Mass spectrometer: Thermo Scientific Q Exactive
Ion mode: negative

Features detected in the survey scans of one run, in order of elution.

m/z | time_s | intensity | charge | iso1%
800.006 | 446 | 6.6e4 | - | -
927.008 | 446 | 6.6e4 | - | -
837.671 | 446 | 6.5e4 | - | -
945.343 | 446 | 6.1e4 | - | -
89.942 | 446 | 6.1e4 | - | -
926.343 | 446 | 6.1e4 | - | -
943.013 | 446 | 5.7e4 | - | -
782.006 | 446 | 5.7e4 | 3 | 205
661.328 | 446 | 5.6e4 | - | -
643.660 | 446 | 5.6e4 | - | -
392.984 | 446 | 5.2e4 | - | -
390.987 | 446 | 4.8e4 | - | -
463.487 | 446 | 4.4e4 | - | -
197.884 | 446 | 4.2e4 | - | -
198.954 | 447 | 2.8e5 | - | -
785.002 | 447 | 1.7e5 | - | -
553.991 | 447 | 1.4e5 | - | -
499.323 | 447 | 7.9e4 | - | -
804.001 | 447 | 6.3e4 | - | -
944.677 | 447 | 5.3e4 | - | -
494.483 | 447 | 5.1e4 | - | -
841.999 | 447 | 5.0e4 | - | -
424.991 | 447 | 4.9e4 | - | -
540.496 | 447 | 4.7e4 | - | -
358.480 | 447 | 4.3e4 | - | -
981.341 | 447 | 4.2e4 | - | -
383.983 | 447 | 3.7e4 | - | -
426.988 | 449 | 2.4e5 | - | -
409.320 | 449 | 1.3e5 | - | -
480.657 | 449 | 1.3e5 | - | -
766.669 | 449 | 1.3e5 | - | -
642.995 | 449 | 1.1e5 | - | -
408.655 | 449 | 1.1e5 | - | -
641.664 | 449 | 9.5e4 | - | -
874.006 | 449 | 8.7e4 | - | -
873.340 | 449 | 8.5e4 | - | -
554.656 | 449 | 7.5e4 | - | -
180.946 | 449 | 7.1e4 | - | -
391.653 | 449 | 7.0e4 | - | -
159.085 | 449 | 6.7e4 | - | -
483.319 | 449 | 6.5e4 | - | -
587.329 | 449 | 6.5e4 | - | -
182.002 | 449 | 6.5e4 | - | -
980.011 | 449 | 5.5e4 | - | -
624.661 | 449 | 5.4e4 | - | -
728.671 | 449 | 5.0e4 | - | -
430.316 | 449 | 5.0e4 | - | -
944.510 | 449 | 4.6e4 | 2 | 181
247.981 | 449 | 4.2e4 | - | -
838.339 | 449 | 4.1e4 | - | -
676.000 | 449 | 3.8e4 | - | -
695.333 | 450 | 4.1e5 | 1 | 17
408.988 | 450 | 4.1e5 | - | -
489.491 | 450 | 3.9e5 | - | -
332.478 | 450 | 3.7e5 | - | -
110.917 | 450 | 3.7e5 | - | -
252.973 | 450 | 3.3e5 | - | -
146.967 | 450 | 3.2e5 | - | -
352.989 | 450 | 2.6e5 | - | -
428.319 | 450 | 2.5e5 | - | -
426.322 | 450 | 1.9e5 | - | -
326.487 | 450 | 1.9e5 | - | -
838.671 | 450 | 1.6e5 | - | -
496.328 | 450 | 1.6e5 | - | -
513.995 | 450 | 1.6e5 | - | -
307.974 | 450 | 1.4e5 | - | -
429.651 | 450 | 1.4e5 | - | -
178.949 | 450 | 1.2e5 | - | -
514.661 | 450 | 1.2e5 | - | -
405.992 | 450 | 1.2e5 | - | -
731.998 | 450 | 1.2e5 | - | -
386.480 | 450 | 1.1e5 | - | -
658.665 | 450 | 1.1e5 | - | -
659.997 | 450 | 1.0e5 | - | -
464.320 | 450 | 9.4e4 | - | -
660.662 | 450 | 8.7e4 | - | -
447.984 | 450 | 8.4e4 | - | -
549.996 | 450 | 8.3e4 | - | -
328.983 | 450 | 8.1e4 | - | -
143.970 | 450 | 8.1e4 | - | -
605.662 | 450 | 8.0e4 | - | -
479.325 | 450 | 7.7e4 | - | -
768.001 | 450 | 7.1e4 | - | -
840.668 | 450 | 6.8e4 | 3 | 131
871.344 | 450 | 6.5e4 | - | -
588.660 | 450 | 6.5e4 | - | -
498.657 | 450 | 6.4e4 | - | -
232.924 | 450 | 6.3e4 | - | -
500.654 | 450 | 5.7e4 | - | -
781.673 | 450 | 5.7e4 | - | -
546.488 | 450 | 5.3e4 | - | -
198.970 | 450 | 4.8e4 | - | -
586.663 | 450 | 4.7e4 | - | -
464.486 | 450 | 4.7e4 | - | -
327.984 | 450 | 4.2e4 | - | -
222.010 | 450 | 4.1e4 | - | -
334.475 | 450 | 4.1e4 | - | -
491.488 | 452 | 3.2e5 | - | -
302.981 | 452 | 3.2e5 | - | -
836.008 | 452 | 3.1e5 | - | -
